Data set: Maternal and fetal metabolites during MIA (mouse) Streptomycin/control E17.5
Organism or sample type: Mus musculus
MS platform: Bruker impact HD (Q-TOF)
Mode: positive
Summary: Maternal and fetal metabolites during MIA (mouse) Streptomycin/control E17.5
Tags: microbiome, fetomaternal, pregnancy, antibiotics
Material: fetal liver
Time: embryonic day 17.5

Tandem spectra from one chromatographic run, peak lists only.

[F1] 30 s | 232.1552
85.0306|22
129.0996|9
146.9579|6
155.0295|8
170.0833|5
173.0858|7
173.1133|9
176.9774|5
209.0484|18
215.0499|6
232.1567|100

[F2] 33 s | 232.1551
85.0277|45
87.0993|9
105.1452|5
127.0757|6
140.0268|12
173.0816|29
179.0192|6
185.0390|10
186.0311|11
198.0777|10
207.0216|12
209.0468|17
215.0427|7
232.1573|100

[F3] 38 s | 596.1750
171.0007|7
174.0079|6
178.9847|8
190.0270|7
209.0535|8
212.0282|7
219.0185|8
249.0372|6
254.0543|7
263.0614|15
281.0654|10
344.0914|36
345.0894|9
353.0379|8
353.0979|16
354.0614|6
423.0797|11
425.1089|18
434.1161|21
483.1095|6
487.1840|7
596.1724|100

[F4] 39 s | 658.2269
85.0282|24
91.0397|11
97.0324|7
99.0396|5
127.0399|27
128.0417|11
136.0649|5
137.0251|5
145.0508|63
163.0412|10
163.0614|67
164.0602|7
164.1334|5
165.0626|5
254.0780|5
285.0028|8
325.1160|100
326.1208|23
487.1638|30
488.1695|5
649.2226|14
650.2251|8

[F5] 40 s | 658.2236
85.0275|41
91.0380|12
127.0390|8
128.0415|5
145.0506|89
146.0538|12
147.0522|4
163.0610|85
164.0607|9
289.0904|8
324.9299|4
325.1128|100
326.1158|14
327.1043|4
434.1167|4
487.1625|38
488.1704|9
489.1706|5
588.1685|4
637.1563|5
649.2204|14
650.2227|5

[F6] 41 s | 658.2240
85.0279|27
97.0326|14
105.8883|9
117.0574|6
127.0367|20
136.0601|10
145.0500|87
163.0599|85
164.0687|13
239.0431|7
289.0849|7
309.1929|6
325.1109|100
326.1135|16
343.1326|10
487.1686|21
488.1717|13
489.1809|7
586.5007|7
649.2110|26
649.2613|8
650.2243|8

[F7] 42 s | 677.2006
92.0952|7
158.1723|9
182.0379|9
191.0402|13
200.0482|13
201.0173|24
243.0177|9
272.0640|17
344.0221|9
344.0856|26
345.0859|8
353.0979|18
362.6969|9
381.0695|8
425.1144|34
434.1181|19
438.1074|8
477.0845|13
506.1372|11
515.1364|11
596.1662|24
677.1958|100

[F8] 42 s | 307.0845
76.0282|13
84.0436|63
98.0603|18
104.0550|16
115.0376|14
130.0482|90
145.0548|27
162.0246|22
170.0260|14
172.1187|13
177.0343|63
185.0406|25
186.0259|16
193.0049|13
199.0700|19
231.0438|65
232.0371|23
235.0250|24
257.0740|18
265.0341|14
276.0682|36
307.0868|100

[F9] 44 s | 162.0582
81.0312|4
85.0273|4
86.9907|6
99.0253|3
99.0443|11
110.9765|3
116.0497|14
116.9664|3
124.9905|5
127.0386|8
130.0532|4
134.0405|5
145.0337|25
146.0346|4
146.0828|5
162.0602|100

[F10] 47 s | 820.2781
85.0276|9
97.0285|5
115.0387|4
120.0819|3
127.0359|5
145.0504|55
152.0227|3
163.0310|4
163.0609|39
164.0627|5
166.0898|5
191.0392|3
247.0847|4
289.0911|4
325.1146|100
326.1186|16
487.1659|15
568.1990|4
649.2144|13
650.2252|5
811.2706|17
812.2808|6

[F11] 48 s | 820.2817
85.0281|13
86.0311|7
91.0373|8
97.0273|7
127.0387|16
137.0455|7
145.0508|44
152.0552|6
163.0619|83
166.0869|11
289.0964|6
325.0596|6
325.1151|100
326.0913|5
326.1199|24
460.1313|5
472.9728|6
487.1692|45
649.2278|17
650.2222|7
811.2810|15
812.2811|8

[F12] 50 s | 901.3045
85.0283|7
127.0385|20
137.0491|4
145.0489|41
160.9068|3
163.0606|54
166.0864|7
289.0861|3
292.0027|3
325.0653|5
325.1146|100
326.0983|3
326.1257|8
487.1657|23
488.1804|7
568.1909|5
568.6759|3
613.2230|3
649.2158|14
650.2375|5
811.2801|9
812.2698|5

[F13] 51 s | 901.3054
85.0286|8
120.0775|6
127.0393|11
137.0439|7
145.0501|54
152.0489|4
152.0593|5
163.0600|51
166.0887|5
289.0917|6
325.0684|5
325.1133|100
326.1159|15
327.1169|5
362.0865|5
406.1462|4
487.1653|23
487.6639|6
488.1800|5
568.1885|16
649.2218|10
811.2674|16

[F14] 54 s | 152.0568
134.9935|8
152.0559|100

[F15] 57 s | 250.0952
115.0772|14
119.0338|7
136.0609|100
137.0527|23
140.0183|11
186.0249|12
193.0211|16
204.9330|10
206.0741|9
214.0156|5
217.1454|8
225.9556|9
232.0427|12
232.1487|14
250.0977|100

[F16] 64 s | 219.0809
85.0664|10
113.0409|15
116.0515|27
130.0661|15
132.1001|9
144.0148|10
158.0599|10
162.0024|9
174.0649|16
194.9461|12
196.9564|10
201.0062|10
202.0334|10
202.0526|28
202.1035|5
219.0802|100

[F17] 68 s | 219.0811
86.9743|11
90.0566|16
99.0259|5
105.0337|9
116.0538|18
131.0004|8
145.0559|7
147.0084|11
149.0147|10
162.0215|8
173.1257|9
182.0786|9
202.0553|15
219.0800|100

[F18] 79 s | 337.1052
120.0792|10
129.0497|5
150.9474|8
152.0556|7
155.0785|8
204.0101|7
233.0342|14
242.1169|12
243.0706|7
248.0042|8
261.0768|7
267.9780|9
293.9958|8
302.0768|7
314.9726|8
315.2871|7
335.1252|10
335.1629|5
337.1055|100

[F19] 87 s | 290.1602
125.9991|11
129.0551|10
130.0494|10
132.0101|10
143.0801|9
148.0380|6
150.0977|10
158.0092|9
176.1153|12
186.9821|9
205.0605|7
212.0794|10
220.1127|8
226.0060|11
229.1428|10
231.0893|6
237.9648|8
265.0222|10
274.0499|7
290.1585|100

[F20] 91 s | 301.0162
127.0832|12
131.0036|13
136.0659|28
137.0666|22
158.0647|10
160.0131|13
164.0027|11
172.0007|16
184.1009|11
186.0893|51
202.1113|17
211.1358|12
220.9570|13
221.0587|100
222.0616|18
223.0582|17
276.0736|19
277.0864|13
278.0135|11
293.1891|12
294.0010|20
301.0164|38

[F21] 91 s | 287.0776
85.0311|14
94.0633|12
97.0286|12
112.0509|100
119.0362|16
136.0607|98
137.0636|24
143.0568|9
153.0426|14
154.0588|88
182.0151|14
184.9908|17
187.1126|16
199.1101|12
220.1189|12
222.0987|9
241.0748|12
263.9815|9
270.0778|23
270.1866|17
275.9824|15
287.0757|15

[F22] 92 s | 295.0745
97.0273|37
104.0439|3
104.0635|2
112.0507|68
113.0417|5
135.0200|6
143.0670|6
144.9566|5
152.0556|100
153.0427|6
153.0586|7
234.1032|6
257.0508|8
265.9765|4
270.0812|4
276.1527|6

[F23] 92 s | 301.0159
112.0378|17
116.9895|14
136.0432|15
146.0070|17
147.0447|15
163.0418|30
173.9975|13
183.0752|15
185.0799|23
186.0909|74
204.0319|33
220.0648|11
221.0603|100
222.0631|25
223.0577|16
231.1043|24
265.2539|13
275.9864|30
276.0350|16
293.9983|16
299.1798|13
301.0186|16

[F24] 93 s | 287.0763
79.0519|9
102.0928|9
112.0514|100
131.9768|6
136.0607|93
137.0423|7
154.0608|24
155.0845|7
166.0401|9
169.0181|9
175.1242|7
187.1097|16
194.0750|7
214.9843|8
215.1406|7
225.0174|7
228.0209|7
229.0773|7
246.8675|12
251.0453|10
262.9796|8
277.9860|12

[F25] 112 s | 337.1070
97.0260|8
106.0490|14
152.0557|9
187.0337|6
188.0722|17
189.0704|8
195.0328|9
198.9751|8
218.0968|12
239.0507|10
250.9615|6
256.9349|8
261.0565|10
262.9207|12
281.0770|11
291.0491|14
320.0774|9
333.9340|8
337.1062|100

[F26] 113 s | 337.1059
89.0593|10
112.0505|8
127.0827|10
130.0460|6
136.0633|6
146.0810|10
152.0615|16
160.9295|8
166.0917|7
192.9571|9
193.0408|8
203.0515|7
205.0963|11
206.0488|10
278.0853|8
283.0644|9
287.9821|8
290.1041|14
296.0717|15
312.8994|6
335.1985|17
337.1049|100

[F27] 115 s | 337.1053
115.0239|7
120.0779|21
133.0832|9
152.0572|37
162.0759|10
188.0715|12
205.0924|16
211.1305|10
214.0199|13
222.0960|11
230.0479|12
233.0653|11
234.9004|12
236.9378|12
243.0456|9
247.0389|12
253.9057|13
261.0548|10
318.1198|9
326.0008|10
335.0626|10
337.1027|100

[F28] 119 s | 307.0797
97.0277|13
100.0392|8
122.0256|9
135.0304|16
136.0622|70
136.1555|10
137.0692|9
145.0506|6
152.0582|100
153.0502|9
154.0597|8
159.0957|6
188.0164|8
201.0034|9
216.1232|9
231.0432|10
262.0334|9
273.1150|7
274.1908|7
278.9446|7
296.0352|9
305.0788|6

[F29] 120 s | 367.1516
112.0487|7
136.0703|13
143.0730|9
146.0596|26
169.0822|8
174.9040|7
183.0970|10
188.0738|28
229.0964|22
240.1088|8
283.1053|8
288.1190|7
298.8848|7
331.1320|16
332.1104|11
332.1338|10
349.1461|99
350.1413|16
351.1384|8
365.0985|13
365.1372|11
367.1528|100

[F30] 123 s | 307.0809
76.0229|10
97.0298|15
110.0350|8
112.0480|7
115.1261|15
133.0458|8
136.0533|18
136.0750|8
145.0924|9
152.0565|100
153.0586|19
171.0758|9
183.0129|10
193.1329|8
212.1745|5
232.0860|16
245.0108|10
268.0836|10
268.1042|10
276.0453|6
305.2451|8

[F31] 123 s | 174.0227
83.0205|7
84.9618|7
86.0088|9
100.0234|9
104.0525|15
124.9987|5
131.9303|6
133.0048|7
150.0132|19
155.0674|6
174.0212|100

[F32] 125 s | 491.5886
97.0268|11
112.0490|44
119.0347|8
136.0608|100
137.0540|9
231.1203|7
262.1134|9
273.0097|9
279.0356|9
312.9964|9
324.0591|7
327.0569|7
365.3335|9
367.0144|8
375.0707|7
389.1952|13
393.0811|12
397.9568|7
436.0494|7
449.0741|11
482.5793|9
489.5778|11

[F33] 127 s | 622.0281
136.0610|3
228.9189|2
245.9430|4
248.9000|2
269.9333|3
287.9498|4
289.9380|3
291.9414|2
291.9770|2
309.9460|2
329.9524|2
331.9524|6
391.9697|4
393.9810|4
413.9758|6
415.9807|3
448.1046|2
455.9911|3
477.9886|2
540.0067|11
558.0128|2
622.0306|100

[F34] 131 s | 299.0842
91.0378|6
97.0254|7
117.9659|7
127.0368|7
129.1013|9
136.0616|100
137.0719|10
164.1137|8
168.9877|6
171.1131|7
181.9731|6
188.1058|8
197.1316|6
218.0479|8
250.1016|9
252.0751|9
277.0539|8
279.1546|6
286.1834|9
289.1081|6
290.1449|6
297.1082|7

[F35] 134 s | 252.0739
119.0363|8
130.0411|8
136.0619|24
161.0997|7
162.0786|27
165.0031|10
179.0829|7
188.0559|10
192.0367|9
192.0561|15
217.0867|11
219.0252|8
227.9915|8
228.0240|10
234.0709|6
252.0751|100

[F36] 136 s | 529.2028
144.0822|22
152.0545|19
168.0844|20
229.0979|71
247.0772|13
276.1279|22
314.1150|13
332.1094|20
334.9734|12
349.1502|29
357.9769|13
461.0026|18
461.3067|14
494.0582|16
505.7527|15
511.1920|100
511.2464|16
512.1967|43
518.5455|18
520.2543|25
527.1759|15
529.2047|47

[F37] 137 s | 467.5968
97.0286|30
112.0500|48
136.0614|9
152.0572|100
191.0199|8
193.0496|14
205.1006|17
208.0710|13
238.1250|12
278.0678|10
282.1365|8
284.0779|14
286.1757|8
319.9917|13
330.1124|10
348.0335|13
371.8507|14
384.1918|8
438.0855|9
440.0724|15
456.2294|10
461.1049|11

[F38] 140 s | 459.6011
86.0971|8
87.0574|13
110.0350|12
112.0511|100
136.0630|39
137.0583|14
152.0558|89
153.9949|10
172.9501|8
180.0911|28
183.1120|10
194.1013|9
209.1077|9
213.1270|11
229.0693|11
242.2435|16
313.1424|29
314.1460|22
325.0715|8
346.0383|9
348.0711|22
457.0015|12

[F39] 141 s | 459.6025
97.0284|5
112.0509|19
114.0547|5
122.0694|5
136.0595|24
152.0581|100
153.0628|15
178.0375|6
187.0984|5
218.0696|4
247.0284|6
263.8454|4
273.0133|5
279.0135|5
313.1310|7
330.0567|7
360.0758|7
377.0680|5
384.1803|6
444.1016|5
454.2502|7
457.2335|8

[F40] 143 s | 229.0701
83.0597|8
116.0727|12
132.0602|10
163.9347|8
169.0660|4
170.1199|7
180.0948|17
222.0023|9
229.0708|100

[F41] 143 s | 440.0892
84.0810|11
112.0507|100
127.0500|15
136.0626|100
152.0586|11
159.0794|12
171.1158|19
185.0946|13
185.9044|15
209.0815|13
210.1190|13
219.0287|11
245.1492|14
279.0705|11
297.2077|12
305.1682|14
323.8319|14
330.0719|13
354.2182|15
376.6842|13
378.7100|13
403.0528|14

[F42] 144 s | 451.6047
95.0234|3
97.0283|10
112.0176|3
112.0502|70
113.0347|3
113.0547|8
116.0715|3
119.0294|6
136.0621|100
152.0560|6
194.0535|4
276.0872|3
285.1146|6
290.0209|3
293.0720|4
303.1567|4
330.0598|11
348.0713|4
359.0990|3
402.0375|4
420.8447|4
444.0979|4

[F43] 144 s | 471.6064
135.0312|11
136.0625|100
137.0617|8
152.0572|87
173.1318|7
178.0746|9
181.0981|10
203.0106|7
222.0716|8
230.2230|10
232.9059|8
252.9191|8
265.9849|10
314.6923|8
348.0713|21
368.0401|8
386.8947|8
396.0795|18
432.0588|7
444.0904|11
450.4530|8
452.0014|8

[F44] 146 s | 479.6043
97.0286|13
119.0423|14
135.0293|8
136.0579|14
140.0641|9
152.0563|100
153.0597|14
202.9567|12
213.0308|8
223.9694|8
236.0469|12
250.9655|9
291.1977|9
299.0518|13
331.0614|16
339.0413|9
358.2307|9
365.0044|9
371.9063|9
434.7529|8
462.7013|12
475.8839|12

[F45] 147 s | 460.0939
97.0292|18
112.0519|4
119.0359|3
135.0309|10
136.0284|3
136.0624|99
136.9762|3
137.0387|4
152.0564|100
153.0577|8
153.1423|3
153.8311|3
165.0712|4
180.0875|10
268.1030|7
313.1418|24
348.0653|6
383.1948|4
404.0512|3
444.1031|4
450.2967|4
460.0941|17

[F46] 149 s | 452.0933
136.0613|100
137.0650|16
145.0576|7
152.0588|12
153.0576|4
155.1192|5
166.1307|5
177.1091|4
191.0099|5
204.0846|5
281.1109|4
330.0518|8
348.0641|7
359.1800|5
383.6857|6
390.6537|5
399.0179|4
412.1831|6
431.0927|5
449.2888|11
450.1386|4
452.0950|4

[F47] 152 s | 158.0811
84.0147|11
90.9478|15
95.9722|11
97.0642|8
106.9881|16
116.0635|12
127.0156|8
127.0353|9
131.9747|19
155.0019|12
158.0803|100

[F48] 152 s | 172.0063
98.9736|6
102.9709|4
108.9872|8
110.9747|11
120.9814|10
122.0185|8
127.0373|9
130.1572|14
148.9776|8
150.0177|19
155.1411|6
159.0340|8
161.0255|9
172.0070|100

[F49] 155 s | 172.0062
84.9588|11
125.9858|15
132.0012|19
140.0759|11
143.9967|11
150.0191|10
152.9540|10
153.9978|23
154.0548|6
162.0090|18
169.0053|4
172.0062|100

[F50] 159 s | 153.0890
106.9962|7
107.0509|9
128.9610|8
133.9953|7
134.0356|9
135.0317|7
153.0895|100

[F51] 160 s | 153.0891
93.0154|16
120.0268|10
131.0014|11
135.0058|5
135.0833|11
146.9980|20
148.0247|11
153.0896|100

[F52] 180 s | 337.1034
86.0946|8
111.0984|13
116.0633|9
120.0820|8
143.0820|8
147.1173|12
173.1278|8
181.0995|10
199.0728|9
248.1120|7
251.1551|9
261.9760|8
265.0760|9
266.0240|12
276.1504|9
280.9319|11
295.1502|15
297.1620|7
309.0790|11
320.1289|8
335.1679|9
337.1026|100

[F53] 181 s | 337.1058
84.0480|6
101.0178|6
110.0717|6
129.1008|7
146.0994|9
149.0141|12
159.0441|6
169.1033|7
177.1265|10
180.0470|7
180.1042|8
184.0132|10
205.0249|8
208.0649|7
262.0202|8
263.0576|8
308.1121|10
331.6520|7
333.9907|7
335.1089|7
335.2029|7
337.1037|100

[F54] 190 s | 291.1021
85.0267|10
87.0411|6
110.0658|8
114.0056|6
128.0566|7
129.0578|6
133.0493|7
136.0386|7
139.0199|6
144.1024|7
144.1254|9
152.0657|6
156.0478|31
184.0433|21
185.9467|8
200.0424|16
227.1041|9
242.0494|14
247.0862|7
251.1704|7
273.0850|12
291.1014|100

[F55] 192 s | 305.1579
84.0458|10
86.0970|17
92.0603|9
116.0720|9
120.0851|12
127.0846|7
131.0347|10
142.0793|10
145.0598|8
148.0847|8
153.0976|16
174.0611|12
183.0638|9
201.0004|11
227.1194|11
235.9741|9
242.0626|10
259.1264|10
283.1582|10
286.1108|8
296.1961|8
305.1578|100

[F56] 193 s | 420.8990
81.0359|36
86.0941|78
120.0832|38
129.1011|64
133.0556|34
144.0704|31
155.0835|45
169.1339|34
173.0940|37
175.1134|34
185.1652|92
201.1272|41
213.1619|34
218.1494|34
321.6680|33
337.9756|34
349.9947|33
386.9352|34
415.2281|46
419.2016|44
419.2414|54
420.9023|100

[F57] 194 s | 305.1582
86.0925|18
93.0690|11
120.0634|12
129.0978|25
135.0582|17
158.0920|13
185.1298|18
212.0342|11
213.0748|11
213.0972|10
221.9863|12
232.9609|12
233.0923|13
248.0093|11
248.1507|13
268.1204|14
278.1459|14
297.1480|13
298.1023|10
299.0825|12
303.1193|16
305.1558|100

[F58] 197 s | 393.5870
110.0724|7
126.0474|7
136.0631|100
137.0570|9
145.0533|9
159.0541|7
170.0807|8
172.0887|18
178.0744|29
187.1074|7
195.0969|7
198.0826|12
216.0744|15
243.0870|12
250.0933|6
278.1748|7
283.1887|7
286.0982|10
348.0683|68
349.0757|13
389.9554|7
390.3254|7

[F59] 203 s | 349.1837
84.0841|7
86.0951|7
102.0515|3
104.0557|7
129.0309|3
129.1043|4
136.9926|3
145.9983|5
155.0887|3
173.1291|7
185.1295|4
263.1552|3
286.1952|3
304.1116|3
313.6648|3
331.1135|3
332.1791|4
342.7751|4
346.8528|8
346.9209|4
347.1200|3
349.1850|100

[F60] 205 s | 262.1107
86.0968|10
86.9914|11
95.0831|12
120.0700|10
120.0882|9
128.0451|8
130.0845|7
132.0116|8
132.1002|8
136.0762|12
155.0541|14
158.1214|14
177.0351|10
185.0710|7
219.0172|8
219.0609|9
239.0547|8
243.1294|8
244.0966|8
244.1345|9
245.0877|8
262.1135|100

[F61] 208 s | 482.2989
86.0956|38
102.0553|21
120.0809|19
129.1055|26
130.1095|15
197.1275|48
286.1732|16
313.1629|15
348.1679|17
349.1124|15
357.1741|15
383.2320|42
389.1740|15
419.1507|23
423.5100|15
463.2235|22
474.9059|16
476.0079|15
479.2549|15
480.2477|25
480.7505|21
482.2991|100

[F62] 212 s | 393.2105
84.0448|8
129.1017|15
177.0337|10
179.0535|16
187.0977|10
197.1156|9
201.0857|13
209.0667|10
242.1104|10
255.1540|11
271.1845|9
298.1858|9
298.6989|8
302.1799|8
303.1631|9
306.2111|16
334.0849|8
359.1754|13
365.0184|8
379.2182|8
391.2599|12
393.2116|100

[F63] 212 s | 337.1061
76.0335|12
86.0969|18
93.0266|10
114.0378|11
143.1182|11
153.1129|10
157.1366|16
158.0293|15
162.0320|12
167.1196|10
169.1131|12
178.1362|13
180.0863|11
201.1166|13
217.1091|14
229.0746|12
255.1479|12
263.0078|11
299.1434|10
305.1349|10
330.1569|12
337.1046|100
